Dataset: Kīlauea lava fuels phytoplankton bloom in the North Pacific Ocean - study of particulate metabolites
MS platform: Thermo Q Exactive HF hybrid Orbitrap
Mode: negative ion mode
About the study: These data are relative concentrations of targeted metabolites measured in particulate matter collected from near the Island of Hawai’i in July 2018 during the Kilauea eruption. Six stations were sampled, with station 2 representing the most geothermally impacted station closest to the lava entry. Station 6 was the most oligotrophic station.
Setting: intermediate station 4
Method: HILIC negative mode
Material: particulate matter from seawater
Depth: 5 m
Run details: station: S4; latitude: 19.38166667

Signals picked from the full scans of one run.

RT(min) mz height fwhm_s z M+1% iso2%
0.07 60.9875 1.6e6 5 - - -
0.09 61.9871 6.0e7 3 - - -
0.09 116.9275 5.4e7 3 - - -
0.09 80.9640 5.8e6 4 - - -
0.09 99.9247 3.4e6 3 - - -
0.09 73.0283 4.6e5 9 - - -
0.11 83.0239 3.3e7 3 - - -
0.11 68.0130 2.2e7 3 - - -
0.11 122.0350 1.5e7 3 - - -
0.11 131.0354 1.0e7 3 - - -
0.11 145.0511 9.9e6 3 - - -
0.11 136.0507 9.5e6 5 - - -
0.11 82.0287 8.2e6 3 - - -
0.11 98.0236 8.0e6 3 - - -
0.11 96.0080 4.8e6 3 - - -
0.11 86.0236 4.2e6 3 - - -
0.11 96.9590 3.7e6 4 - - -
0.11 171.0670 3.5e6 5 - - -
0.11 94.0287 3.0e6 3 - - -
0.11 138.0300 2.8e6 5 - - -
0.11 110.0237 2.6e6 6 - - -
0.11 140.0456 2.4e6 3 - - -
0.11 74.0236 2.2e6 5 - - -
0.11 114.0186 2.0e6 3 - - -
0.11 75.0076 2.0e6 5 - - -
0.11 72.9919 1.7e6 5 - - -
0.11 84.0079 1.7e6 6 - - -
0.11 100.0029 1.4e6 5 - - -
0.11 100.0393 1.2e6 4 - - -
0.11 185.0827 1.2e6 5 - - -
0.11 72.0079 9.6e5 4 - - -
0.11 121.0275 8.4e5 4 - - -
0.11 167.0569 7.7e5 3 - - -
0.11 87.0076 7.3e5 4 - - -
0.11 71.0126 6.6e5 3 - - -
0.11 138.0187 4.4e5 4 - - -
0.11 103.9192 4.1e5 5 - - -
0.11 197.0828 4.0e5 3 - - -
0.11 164.8948 4.0e5 3 - - -
0.11 85.0283 3.7e5 17 - - -
0.14 88.0393 3.7e5 5 - - -
0.16 184.0069 7.3e5 23 1 11 -
0.17 212.0748 1.1e8 132 - - -
0.17 156.0117 8.4e6 28 1 6 4
0.17 214.0707 4.6e6 48 1 12 -
0.17 226.0542 9.3e5 28 - - -
0.17 60.9830 5.6e5 6 - - -
0.19 60.0080 1.5e6 25 - - -
0.19 195.9055 4.6e5 79 - - -
0.19 228.0701 3.9e5 31 - - -
0.21 194.9055 2.6e6 78 - - -
0.21 240.8709 5.7e5 54 - - -
0.24 214.0802 5.0e5 25 - - -
0.26 106.0400 7.9e5 4 - - -
0.27 249.9768 7.5e5 100 - - -
0.35 272.8837 3.8e5 43 - - -
0.38 60.9830 6.1e5 11 - - -
0.48 61.0006 6.2e5 94 - - -
0.56 61.0015 4.2e5 9 - - -
0.57 60.9831 6.3e5 26 - - -
0.59 61.9871 4.0e6 16 - - -
0.75 60.8694 3.7e5 4 - - -
0.82 166.0537 4.5e6 557 - - -
0.89 106.0400 8.9e5 4 - - -
0.92 60.8694 4.0e5 10 - - -
0.93 61.1147 4.7e5 23 - - -
0.98 214.0800 4.0e5 102 - - -
1.01 60.9831 6.5e5 13 - - -
1.03 255.2332 1.4e6 430 - - -
1.09 61.9871 3.6e6 7 - - -
1.12 60.9830 6.0e5 19 - - -
1.15 76.9689 1.7e6 90 - - -
1.15 106.0400 8.5e5 5 - - -
1.20 61.9871 3.7e6 7 - - -
1.20 283.2646 1.2e6 419 - - -
1.29 154.9466 6.4e5 106 - - -
1.37 61.9871 3.4e6 17 - - -
1.37 106.0400 1.5e6 4 - - -
1.37 83.0239 4.6e5 9 - - -
1.40 60.9830 6.1e5 24 - - -
1.42 172.9573 1.1e6 105 - - -
1.42 60.8694 4.0e5 8 - - -
1.45 199.0537 8.3e5 6 2 16 -
1.47 291.1276 4.5e5 5 - - -
1.48 263.1325 2.5e6 5 1 12 -
1.48 192.0457 8.9e5 5 - - -
1.48 317.1398 5.2e5 6 1 19 -
1.48 399.0315 4.2e5 7 - - -
1.50 245.0854 4.5e6 5 1 13 3
1.50 249.1167 2.0e6 5 1 11 -
1.50 255.0465 9.1e5 5 - - -
1.53 247.1011 2.6e6 5 1 10 -
1.53 106.0400 5.7e5 6 - - -
1.54 320.9441 3.9e5 5 - - -
1.56 144.9638 3.9e5 4 - - -
1.56 322.9422 3.7e5 5 - - -
1.58 277.1448 8.7e5 6 - - -
1.58 60.8694 3.9e5 7 - - -
1.59 278.1430 1.1e6 5 1 17 -
1.61 267.1969 4.4e5 7 - - -
1.62 205.0503 1.2e6 5 - - -
1.62 293.1762 7.5e5 7 1 14 -
1.62 333.2077 4.7e5 8 1 28 -
1.64 199.1699 7.3e5 6 1 14 -
1.64 95.9791 4.8e5 179 - - -
1.67 106.0400 1.3e6 5 - - -
1.67 185.1542 4.9e5 6 - - -
1.67 401.0882 4.6e5 6 1 25 -
1.67 83.0239 4.4e5 4 - - -
1.69 61.9871 3.2e6 9 - - -
1.69 193.0139 1.4e6 5 - - -
1.69 162.9817 4.1e5 4 - - -
1.69 118.9915 3.8e5 5 - - -
1.70 311.1869 1.2e6 6 1 25 -
1.70 60.8695 4.0e5 8 - - -
1.72 171.1384 1.1e6 6 1 9 -
1.72 186.1543 5.7e5 5 - - -
1.72 253.1448 5.7e5 6 - - -
1.72 209.1544 3.8e5 6 - - -
1.77 157.1226 2.2e6 5 1 9 -
1.77 172.1385 1.1e6 6 1 11 -
1.78 61.9871 3.6e6 7 - - -
1.78 173.1177 5.9e5 6 - - -
1.80 61.1147 3.7e5 12 - - -
1.81 177.0915 1.7e6 5 1 13 -
1.85 479.7913 4.2e5 6 - - -
1.86 61.9871 3.5e6 5 - - -
1.86 143.1068 1.2e6 6 1 13 -
1.88 221.0453 6.1e5 5 - - -
1.88 61.0005 5.6e5 7 - - -
1.88 183.1022 4.2e5 11 - - -
1.92 277.9100 3.7e5 7 - - -
1.97 61.9871 3.5e6 7 - - -
2.02 129.0911 7.6e5 5 - - -
2.02 201.1492 4.7e5 6 - - -
2.02 60.8694 3.8e5 9 - - -
2.03 242.1763 1.7e6 6 1 15 -
2.03 207.0118 8.8e5 5 1 14 -
2.05 106.0399 5.1e5 9 - - -
2.10 61.9871 3.5e6 7 - - -
2.15 61.9871 3.2e6 9 - - -
2.15 383.0964 9.5e5 7 1 12 -
2.15 60.9831 5.9e5 18 - - -
2.18 199.0067 8.6e5 6 - - -
2.18 171.1020 5.0e5 16 - - -
2.19 93.0335 4.4e5 13 - - -
2.19 228.1603 3.9e5 5 - - -
2.21 180.0330 4.8e5 5 - - -
2.24 115.0754 2.7e6 6 1 8 -
2.25 91.0209 1.4e7 4 1 2 3
2.25 74.9896 2.0e6 4 - - -
2.25 92.0205 6.6e5 5 - - -
2.25 93.0002 4.6e5 4 - - -
2.25 171.0115 4.0e5 5 - - -
2.27 127.0504 4.1e5 5 - - -
2.29 131.0704 1.1e6 3 - - -
2.29 173.1178 7.1e5 4 - - -
2.29 135.0443 5.4e5 4 - - -
2.30 237.1245 1.7e6 128 1 14 -
2.30 127.0391 3.9e5 5 - - -
2.32 101.0597 6.4e5 6 - - -
2.33 60.9831 6.3e5 16 - - -
2.35 194.9055 1.5e6 117 - - -
2.35 90.9702 3.7e5 28 - - -
2.38 61.9871 3.9e6 8 - - -
2.40 106.0400 9.4e5 5 - - -
2.40 209.0453 5.4e5 8 - - -
2.41 61.0012 3.7e5 6 - - -
2.43 61.0006 6.4e5 77 - - -
2.44 74.9926 6.8e5 36 - - -
2.49 60.9829 4.7e5 12 - - -
2.55 61.9871 3.7e6 15 - - -
2.58 170.9963 5.5e5 287 - - -
2.60 106.0400 9.5e5 5 - - -
2.63 60.0080 1.7e6 47 - - -
2.65 61.0018 5.1e5 7 - - -
2.68 61.9871 3.5e6 9 - - -
2.71 106.0400 3.9e5 4 - - -
2.80 116.9334 4.8e5 19 - - -
2.85 60.9829 5.7e5 24 - - -
3.02 60.9831 5.7e5 12 - - -
3.03 124.9904 3.1e6 12 1 2 5
3.03 106.0400 2.9e6 5 - - -
3.03 83.0239 6.0e5 4 - - -
3.03 109.0397 4.5e5 6 - - -
3.05 96.9590 2.0e6 12 - - -
3.08 123.9011 4.2e5 17 - - -
3.10 337.9066 4.7e6 18 - - -
3.10 339.9046 2.0e6 39 - - -
3.13 114.9352 2.6e6 14 - - -
3.13 116.9334 9.9e5 17 - - -
3.16 121.0285 4.7e5 42 - - -
3.16 560.8766 4.6e5 31 - - -
3.25 60.9831 6.4e5 7 - - -
3.35 182.0123 6.3e5 30 - - -
3.41 60.9830 5.6e5 9 - - -
3.48 196.9102 1.7e6 13 1 4 -
3.48 126.9041 8.0e5 12 - - -
3.48 106.0400 4.5e5 4 - - -
3.53 61.0014 5.9e5 11 - - -
3.55 61.9871 3.3e6 7 - - -
3.56 60.9830 5.9e5 11 - - -
3.67 61.9871 3.1e6 14 - - -
3.72 169.0692 4.6e5 7 - - -
3.75 61.1147 4.1e5 12 - - -
3.77 106.0400 9.0e5 4 - - -
3.94 106.0400 7.3e5 3 - - -
3.98 61.9871 3.3e6 20 - - -
4.08 214.0799 3.7e5 87 - - -
4.12 60.8695 4.0e5 9 - - -
4.17 61.9871 3.2e6 7 - - -
4.19 110.9747 2.1e6 13 - - -
4.19 116.9334 6.8e5 75 - - -
4.19 106.0400 4.6e5 5 - - -
4.19 186.0065 3.8e5 23 - - -
4.22 337.9066 3.4e6 266 1 4 -
4.22 60.9825 3.7e5 4 - - -
4.23 560.8768 4.0e5 32 - - -
4.28 60.8695 3.8e5 8 - - -
4.29 82.9530 1.4e6 6 - - -
4.29 60.9831 5.1e5 20 - - -
4.31 114.9352 1.4e6 142 - - -
4.31 84.9501 5.4e5 11 - - -
4.36 61.9871 3.3e6 12 - - -
4.37 339.9046 1.5e6 265 - - -
4.39 261.0966 4.7e5 29 - - -
4.47 60.9831 5.9e5 21 - - -
4.48 60.8695 3.8e5 17 - - -
4.51 106.0400 1.4e6 4 - - -
4.51 107.0352 5.0e5 6 - - -
4.57 61.0013 5.5e5 13 - - -
4.59 74.9925 3.7e5 5 - - -
4.67 106.0400 5.9e5 4 - - -
4.71 61.9871 3.3e6 17 - - -
4.73 134.0463 1.2e6 26 - - -
4.74 106.0400 8.0e5 4 - - -
4.76 60.8695 4.2e5 20 - - -
4.78 71.0127 1.2e6 31 - - -
4.78 93.0002 1.1e6 11 - - -
4.98 106.0400 1.5e6 5 - - -
4.98 83.0239 4.4e5 5 - - -
4.99 61.9871 3.2e6 13 - - -
5.01 172.9573 1.3e6 132 - - -
5.01 60.9830 6.0e5 24 - - -
5.04 154.9466 8.9e5 130 - - -
5.15 215.8376 5.0e5 12 - - -
5.16 60.9831 6.1e5 12 - - -
5.18 126.9041 1.3e7 9 - - -
5.21 318.7378 4.2e5 8 - - -
5.23 316.7395 1.0e6 9 - - -
5.32 235.9537 3.9e5 18 - - -
5.35 209.9489 1.3e6 7 1 15 14
5.37 61.9871 2.3e7 16 - - -
5.37 146.9651 5.4e5 14 - - -
5.38 60.9832 5.2e5 7 - - -
5.52 106.0400 1.3e6 5 - - -
5.60 95.9791 5.8e5 178 - - -
5.60 172.0068 5.8e5 17 - - -
5.64 61.0010 4.3e5 7 - - -
5.75 179.0869 2.3e6 27 - - -
5.80 61.9871 4.0e6 19 - - -
5.84 111.0189 4.0e5 28 - - -
5.88 106.0400 7.6e5 7 - - -
6.09 106.0400 9.3e5 5 - - -
6.16 60.9830 5.6e5 22 - - -
6.17 95.9791 5.5e5 8 - - -
6.25 106.0400 7.6e5 5 - - -
6.28 61.9871 3.3e6 12 - - -
6.28 60.8695 4.0e5 12 - - -
6.30 60.9830 5.6e5 8 - - -
6.33 268.9464 4.2e5 28 - - -
6.34 94.9795 1.5e7 182 1 2 -
6.36 61.9871 3.3e6 8 - - -
6.41 60.9830 5.1e5 7 - - -
6.53 60.9831 6.0e5 7 - - -
6.54 89.0233 5.4e5 19 - - -
6.54 61.0016 3.7e5 7 - - -
6.59 106.0400 1.1e6 6 - - -
6.59 107.0352 3.8e5 6 - - -
6.61 79.9562 5.2e5 31 - - -
6.62 61.9871 3.5e6 15 - - -
6.64 83.0239 4.2e5 8 - - -
6.71 60.9829 5.6e5 10 - - -
6.74 61.9871 3.6e6 6 - - -
6.79 60.9828 5.3e5 8 - - -
6.87 61.9871 3.7e6 8 - - -
6.88 283.1304 4.3e5 24 - - -
6.91 60.9829 6.0e5 8 - - -
6.98 106.0400 1.1e6 4 - - -
6.99 61.0015 5.1e5 7 - - -
7.01 61.9871 4.4e6 8 - - -
7.08 106.0400 9.6e5 4 - - -
7.10 116.9275 1.9e6 125 - - -
7.10 194.9055 1.4e6 26 - - -
7.10 154.9466 1.3e6 121 - - -
7.10 60.9830 5.8e5 9 - - -
7.19 172.9573 2.1e6 120 - - -
7.21 170.9963 6.8e5 135 - - -
7.22 248.9735 4.0e7 492 - - -
7.22 61.9871 5.8e6 20 - - -
7.24 74.9926 1.1e6 42 - - -
7.25 60.9830 5.3e5 11 - - -
7.28 96.9764 4.0e5 129 - - -
7.31 106.0400 5.7e5 4 - - -
7.38 169.0976 4.0e5 23 - - -
7.45 61.1147 4.5e5 28 - - -
7.47 61.9871 3.6e6 15 - - -
7.47 106.0400 5.6e5 6 - - -
7.48 116.0707 5.0e5 16 - - -
7.53 61.9960 6.0e5 574 - - -
7.56 106.9798 6.1e5 11 - - -
7.57 124.9904 2.4e7 33 1 3 12
7.57 79.9562 9.5e5 13 - - -
7.64 128.0343 1.5e6 12 1 7 -
7.67 162.0414 4.9e5 25 - - -
7.70 76.9689 2.1e6 469 - - -
7.70 106.0400 1.3e6 5 - - -
7.70 83.0239 4.0e5 7 - - -
7.73 60.9919 4.3e8 578 1 1 1
7.74 80.9640 7.3e5 26 - - -
7.76 60.0080 1.5e6 162 1 10 -
7.76 61.0169 4.0e5 5 - - -
7.79 61.9871 3.6e6 11 - - -
7.81 139.0157 8.6e5 11 - - -
7.82 60.9830 7.1e5 9 - - -
7.91 61.9871 3.5e6 11 - - -
7.94 61.0006 7.1e5 17 - - -
7.98 95.9791 6.0e5 142 - - -
7.99 60.9831 6.6e5 13 - - -
8.08 123.9011 4.3e5 103 - - -
8.11 106.0400 1.6e6 3 - - -
8.11 83.0239 4.7e5 5 - - -
8.25 61.9871 3.2e6 16 - - -
8.27 132.9834 4.5e5 58 - - -
8.30 106.0400 1.1e6 4 - - -
8.30 107.0352 4.1e5 3 - - -
8.30 60.8695 4.0e5 13 - - -
8.36 61.0007 6.2e5 25 - - -
8.39 160.0972 5.6e5 15 - - -
8.40 150.0413 3.5e6 11 1 6 -
8.42 60.9832 5.4e5 4 - - -
8.43 133.0147 4.3e5 12 - - -
8.52 254.8823 1.1e6 45 - - -
8.54 60.9830 6.0e5 9 - - -
8.55 182.8245 2.3e6 10 - - -
8.55 180.8265 1.1e6 10 - - -
8.57 303.6816 1.6e6 52 - - -
8.57 184.8225 1.1e6 10 - - -
8.60 180.8416 2.0e6 40 - - -
8.60 160.8423 9.5e5 40 - - -
8.62 158.8443 5.2e5 39 - - -
8.63 61.0007 5.9e5 55 - - -
8.66 106.0400 4.7e5 5 - - -
8.71 252.8844 1.0e6 46 - - -
8.74 268.7325 7.8e5 31 - - -
8.75 261.7418 8.4e5 30 - - -
8.77 178.8436 1.9e6 40 - - -
8.79 74.9926 2.7e6 76 - - -
8.79 305.6797 9.6e5 51 - - -
8.80 226.7608 3.8e5 28 - - -
8.82 448.5570 5.0e5 20 - - -
8.82 446.5589 4.4e5 20 - - -
8.83 262.7389 1.7e7 31 - - -
8.83 266.7347 7.8e6 31 1 10 -
8.83 260.7410 6.0e6 31 - - -
8.83 106.0400 6.1e5 8 - - -
8.85 224.7628 1.5e6 28 - - -
8.89 61.1147 4.1e5 15 - - -
8.89 60.8694 3.9e5 12 - - -
8.91 155.0012 6.3e5 10 - - -
8.92 264.7368 1.9e7 31 1 11 -
8.92 142.9164 5.3e6 38 - - -
8.92 140.9184 5.0e6 39 - - -
8.92 263.7397 2.2e6 31 - - -
8.94 80.9157 1.2e8 36 - - -
8.94 78.9177 1.0e8 36 - - -
8.94 222.7647 1.9e6 31 - - -
8.94 377.6037 5.5e5 5 - - -
8.94 139.0157 4.4e5 13 - - -
8.96 220.7666 9.3e5 28 - - -
9.07 60.9830 6.2e5 26 - - -
9.07 106.0400 4.3e5 8 - - -
9.14 182.8244 2.0e6 14 - - -
9.14 184.8225 1.1e6 13 - - -
9.14 162.8403 4.9e5 41 - - -
9.16 106.0400 8.7e5 5 - - -
9.17 296.6884 6.1e6 4 - - -
9.17 389.6694 6.0e6 7 - - -
9.17 298.6865 4.8e6 4 - - -
9.17 294.6895 3.8e6 4 - - -
9.17 300.6839 2.1e6 4 - - -
9.17 392.8200 1.6e6 45 - - -
9.17 90.9702 1.5e6 77 - - -
9.17 390.8219 1.1e6 46 - - -
9.17 169.8490 8.2e5 55 - - -
9.17 302.6814 6.6e5 4 - - -
9.17 102.9876 5.6e5 55 - - -
9.17 299.6856 5.0e5 16 - - -
9.17 394.8179 4.8e5 22 - - -
9.19 75.9934 4.7e5 93 - - -
